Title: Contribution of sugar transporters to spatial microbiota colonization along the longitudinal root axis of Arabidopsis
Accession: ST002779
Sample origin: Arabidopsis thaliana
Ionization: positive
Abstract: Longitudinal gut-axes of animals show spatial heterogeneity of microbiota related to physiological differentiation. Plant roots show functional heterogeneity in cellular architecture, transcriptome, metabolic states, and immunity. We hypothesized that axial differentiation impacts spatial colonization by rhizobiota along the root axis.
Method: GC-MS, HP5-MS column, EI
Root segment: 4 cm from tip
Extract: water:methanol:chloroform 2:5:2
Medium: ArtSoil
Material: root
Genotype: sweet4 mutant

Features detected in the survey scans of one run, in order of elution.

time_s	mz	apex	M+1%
813	102.0	5.9e3	-
813	174.1	5.6e3	-
813	98.0	5.3e3	-
813	86.0	5.3e3	-
813	303.1	5.3e3	-
813	70.0	5.2e3	-
813	202.1	5.2e3	-
813	167.0	4.3e3	-
813	153.0	4.1e3	-
813	213.0	4.0e3	-
813	200.1	3.8e3	-
813	214.0	3.8e3	-
813	90.0	3.4e3	-
813	329.1	3.1e3	-
813	162.1	2.7e3	-
813	185.0	2.7e3	-
813	212.0	2.7e3	-
813	304.1	2.3e3	-
813	161.0	2.3e3	-
813	168.0	2.2e3	-
814	272.1	1.1e4	-
814	113.1	1.0e4	-
814	231.1	9.2e3	-
814	291.1	7.0e3	-
814	135.0	5.4e3	-
814	183.0	5.0e3	-
814	99.0	4.4e3	-
814	85.0	4.2e3	-
814	141.0	4.1e3	-
814	118.0	4.0e3	-
814	119.0	3.8e3	-
814	160.0	3.6e3	-
814	240.0	2.1e3	-
814	239.1	2.0e3	-
814	201.0	1.8e3	-
814	68.1	1.8e3	-
814	82.0	1.8e3	-
814	175.0	2.2e3	-
814	143.0	7.4e3	-
814	163.0	3.9e3	-
814	215.1	3.5e3	-
814	255.1	3.2e3	-
814	111.0	2.0e3	-
814	169.0	8.9e3	-
814	346.1	3.0e3	-
814	81.0	2.8e3	-
814	66.9	2.6e3	-
814	177.0	2.1e3	-
814	360.1	1.9e3	-
814	345.1	6.1e3	-
814	317.1	3.4e3	-
814	318.1	3.2e3	-
814	271.1	2.3e3	-
814	170.0	2.2e3	-
815	331.1	4.9e3	37
815	435.2	1.8e3	36
815	359.1	3.0e3	-
815	253.0	3.9e3	-
817	277.1	2.7e3	-
817	307.1	4.6e3	28
817	333.1	4.5e3	33
819	152.0	2.4e3	-
821	201.1	3.6e3	-
821	295.1	1.5e4	24
821	221.1	4.9e3	-
821	317.2	4.4e3	32
821	251.0	2.6e3	-
821	247.1	6.0e3	25
821	220.1	2.7e3	-
822	257.1	7.8e3	28
822	188.0	7.4e3	-
822	174.1	2.9e3	-
822	299.1	8.7e3	26
822	172.1	3.0e3	-
822	314.0	1.8e3	-
824	276.0	3.5e3	-
824	278.1	2.0e3	-
825	277.1	5.7e3	-
825	221.1	3.1e3	-
825	205.1	9.7e3	21
825	307.1	8.1e3	30
825	189.0	7.9e3	-
825	305.1	7.3e3	33
825	333.1	7.0e3	30
825	204.1	6.1e3	-
825	190.0	2.0e3	-
825	421.1	1.8e3	40
825	331.1	2.8e3	-
825	246.1	4.6e3	-
825	245.1	2.6e3	-
825	129.0	9.1e3	-
825	247.1	2.4e3	29
825	257.0	6.2e3	-
828	146.1	4.5e3	-
829	66.9	1.9e3	-
829	214.0	4.0e3	-
829	120.0	2.7e3	-
830	121.0	2.9e3	-
830	129.0	6.2e3	-
830	156.0	3.5e3	-
830	219.1	3.1e3	-
830	82.0	2.8e3	-
830	186.0	2.7e3	-
830	68.0	2.7e3	-
830	216.0	2.1e3	-
830	346.1	2.1e3	-
831	128.1	1.6e4	-
831	258.1	8.6e3	28
831	172.1	7.0e3	-
831	218.1	5.0e3	-
831	191.0	4.6e3	-
831	154.0	2.8e3	-
831	174.0	2.0e3	-
831	228.1	2.0e3	-
831	231.0	1.8e3	-
831	392.2	8.4e3	32
831	276.1	3.9e3	31
831	451.2	1.9e3	45
831	302.1	6.2e3	24
831	189.0	4.2e3	-
831	333.1	1.7e3	-
832	255.0	1.9e3	-
833	295.1	1.8e3	-
833	281.0	6.0e3	-
833	401.0	3.7e3	36
833	267.0	2.3e3	-
833	282.0	2.0e3	-
833	221.1	1.1e4	25
833	355.1	1.1e4	37
833	341.0	7.1e3	-
833	342.0	3.0e3	-
833	343.0	1.8e3	34
833	146.1	4.3e3	-
835	118.1	4.7e3	-
835	224.1	1.9e3	-
835	227.0	3.7e3	-
835	315.1	3.0e3	-
835	459.1	1.8e3	42
835	299.1	8.0e3	28
835	357.1	5.4e3	31
835	387.1	2.9e3	28
835	211.0	2.3e3	-
836	140.0	2.2e3	-
837	193.0	3.8e3	-
838	199.0	3.2e3	-
838	174.1	3.3e3	-
838	142.1	4.9e3	-
838	218.1	4.8e3	-
838	189.0	4.6e3	-
838	203.1	2.2e3	-
838	243.0	1.8e3	-
839	157.0	5.2e3	-
839	256.1	2.8e3	-
840	117.0	1.1e4	-
840	333.1	7.1e3	32
840	292.1	4.9e3	31
840	219.1	2.9e3	-
840	99.0	1.9e3	-
840	465.2	1.4e4	37
840	305.1	1.1e4	29
840	183.0	1.1e4	-
840	129.0	1.0e4	-
840	221.1	8.9e3	-
840	231.1	7.0e3	-
840	143.0	5.0e3	-
840	185.0	4.5e3	-
840	285.0	4.3e3	-
840	190.0	2.7e3	-
840	163.0	2.6e3	-
840	245.0	2.1e3	-
841	257.1	1.1e4	30
841	67.0	5.9e3	-
841	115.0	4.6e3	-
841	301.0	3.9e3	-
841	319.1	3.9e3	35
841	229.1	3.8e3	-
841	303.1	3.7e3	-
841	222.0	3.3e3	-
841	215.0	3.2e3	-
841	171.0	2.2e3	-
841	201.0	2.1e3	-
841	232.0	2.0e3	-
841	141.0	1.9e3	-
841	331.1	1.8e3	34
841	145.0	1.7e3	-
841	156.1	4.6e3	-
845	132.0	8.5e3	-
845	160.0	3.3e3	-
845	258.2	1.4e4	21
845	145.0	4.9e3	-
845	129.0	7.8e3	-
845	201.1	2.1e3	-
846	217.1	1.5e4	-
846	218.1	6.3e3	-
846	204.0	4.4e3	-
846	190.0	2.0e3	-
846	224.1	1.4e4	19
846	179.0	4.5e3	-
846	203.0	1.7e3	-
846	209.1	1.6e4	19
846	194.1	6.0e3	-
846	119.0	4.6e3	-
846	193.0	3.2e3	-
846	178.0	2.7e3	-
846	192.0	2.2e3	-
846	111.0	1.9e3	-
847	191.1	5.4e3	-
847	219.1	4.4e3	-
847	189.0	4.0e3	-
847	333.1	1.1e4	31
847	231.1	3.3e3	-
847	220.0	1.9e3	-
847	292.1	1.1e4	28
847	305.1	4.3e3	33
847	277.1	2.2e3	-
852	173.0	1.9e3	-
852	174.1	5.2e3	-
852	316.1	2.2e3	-
856	379.2	3.4e3	40
856	319.1	2.3e3	-
857	204.1	7.6e3	-
857	218.1	5.7e3	-
857	206.0	2.2e3	-
857	144.0	1.9e3	-
857	116.0	7.3e3	-
857	172.1	5.9e3	-
857	200.0	3.7e3	-
857	119.0	3.2e3	-
857	216.1	2.9e3	-
857	99.0	2.8e3	-
857	229.1	2.6e3	-
857	233.1	2.4e3	-
857	406.1	2.1e3	36
857	234.0	2.0e3	-
857	160.0	1.7e3	-
857	103.0	1.6e4	-
857	89.0	1.4e4	12
857	231.1	1.3e4	-
857	247.1	8.6e3	-
857	101.0	8.4e3	-
857	189.1	7.8e3	-
857	191.1	7.0e3	-
857	176.0	6.3e3	-
857	156.1	5.1e3	-
857	214.1	4.0e3	-
857	264.1	3.9e3	-
857	232.0	3.9e3	-
857	163.0	3.7e3	-
857	288.1	3.5e3	-
857	102.0	3.4e3	-
857	230.0	3.4e3	-
857	113.0	2.9e3	-
857	248.1	2.8e3	-
857	190.0	2.8e3	-
857	104.0	2.8e3	-
857	272.1	2.2e3	-
857	226.0	1.9e3	-
857	422.1	1.9e3	36
857	186.0	1.8e3	-
857	304.1	1.8e3	-
857	143.0	9.8e3	-
857	258.0	4.4e3	-
857	244.1	3.6e3	-
857	215.0	3.2e3	-
857	228.0	2.5e3	-
857	145.0	2.5e3	-
857	332.1	2.5e3	-
857	201.0	2.3e3	-
857	261.1	2.1e3	-
857	257.1	4.5e3	-
857	259.1	2.1e3	-
858	203.0	2.6e3	-
858	256.0	2.0e3	-
859	275.1	2.8e3	29
859	211.0	3.1e3	-
860	220.0	1.9e3	-
861	335.2	7.9e3	-
861	347.1	2.7e3	35
862	192.0	3.0e3	-
862	279.1	6.9e3	28
863	281.0	3.4e3	-
863	222.0	2.9e3	-
863	221.1	1.0e4	-
863	242.0	4.4e3	-
863	271.1	3.4e3	-
863	175.0	3.4e3	-
863	295.1	3.2e3	32
863	159.0	2.8e3	-
863	336.1	2.7e3	-
863	270.0	1.9e3	-
863	219.1	5.3e3	-
863	243.1	4.5e3	-
864	83.0	2.6e3	-
864	333.1	1.9e3	-
864	205.1	7.3e3	-
864	307.1	3.5e3	25
864	191.1	1.4e4	-
864	206.1	2.7e3	-
864	193.0	2.0e3	-
865	345.1	2.5e3	-
865	431.1	2.3e3	42
866	249.0	2.0e3	28
866	327.0	4.3e3	34
866	156.0	4.4e3	-
866	405.1	3.6e3	39
866	213.1	1.4e4	19
866	227.1	3.8e3	-
866	84.0	3.4e3	-
866	202.1	2.1e3	-
866	187.0	1.8e3	-
867	241.0	1.9e3	-
868	179.0	4.0e3	-
870	318.1	1.9e3	-
870	176.0	1.7e3	-
870	245.1	8.2e3	-
870	246.1	3.7e3	-
870	231.0	3.2e3	-
870	288.1	2.5e3	-
870	258.0	2.3e3	-
871	333.1	3.6e3	-
872	364.1	3.9e3	-
872	242.0	2.6e3	-
872	277.1	5.5e3	-
872	172.1	3.4e3	-
872	278.1	2.0e3	-
872	389.1	1.8e3	-
872	335.1	4.4e3	35
875	306.1	6.1e3	-
875	375.1	3.4e3	-
875	220.1	1.2e4	-
875	365.2	8.6e3	36
875	89.0	8.0e3	-
875	293.1	7.7e3	-
875	221.1	6.6e3	27
875	345.1	4.7e3	-
875	294.1	4.0e3	20
875	177.0	2.6e3	-
875	291.1	2.5e3	-
875	81.0	1.8e3	-
875	229.1	7.7e3	-
875	435.2	6.1e3	37
875	71.0	4.0e3	-
875	301.1	3.9e3	-
875	163.0	3.6e3	21
875	361.1	3.5e3	36
875	208.1	3.3e3	-
875	169.0	3.2e3	-
875	233.0	2.8e3	-
875	197.0	2.8e3	-
875	376.1	2.1e3	-
875	466.2	2.1e3	-
875	346.1	1.9e3	-
875	299.1	1.8e3	-
875	191.1	1.5e4	21
875	319.1	1.5e4	27
875	102.0	1.3e4	-
875	143.0	1.2e4	-
875	335.1	8.1e3	31
875	175.0	8.0e3	-
875	200.0	6.0e3	-
875	113.0	4.1e3	-
875	271.1	3.9e3	-
875	119.0	3.1e3	-
875	161.0	2.9e3	-
875	270.0	2.0e3	-
876	259.1	1.5e4	-
876	159.0	1.4e4	-
876	158.0	1.2e4	-
876	203.1	1.1e4	-
876	318.1	1.1e4	-
876	86.0	9.0e3	-
876	186.1	8.8e3	-
876	215.1	8.8e3	-
876	303.1	8.0e3	-
876	231.1	7.5e3	-
876	84.0	7.3e3	-
876	302.1	6.9e3	-
876	315.1	6.8e3	-
876	230.1	6.5e3	-
876	85.0	5.6e3	-
876	289.1	5.5e3	-
876	314.1	5.4e3	-
876	141.0	5.3e3	-
876	216.1	5.2e3	-
876	160.0	4.9e3	-
876	142.0	4.9e3	-
876	155.0	4.7e3	-
876	118.0	4.5e3	-
876	241.1	4.0e3	-
876	214.0	3.9e3	-
876	145.1	3.8e3	-
876	144.0	3.8e3	-
876	198.0	3.7e3	-
876	232.1	3.3e3	-
876	213.1	3.1e3	-
876	176.0	2.8e3	-
876	273.1	2.8e3	-
876	272.1	2.5e3	-
876	406.2	2.3e3	-
876	227.0	2.3e3	-
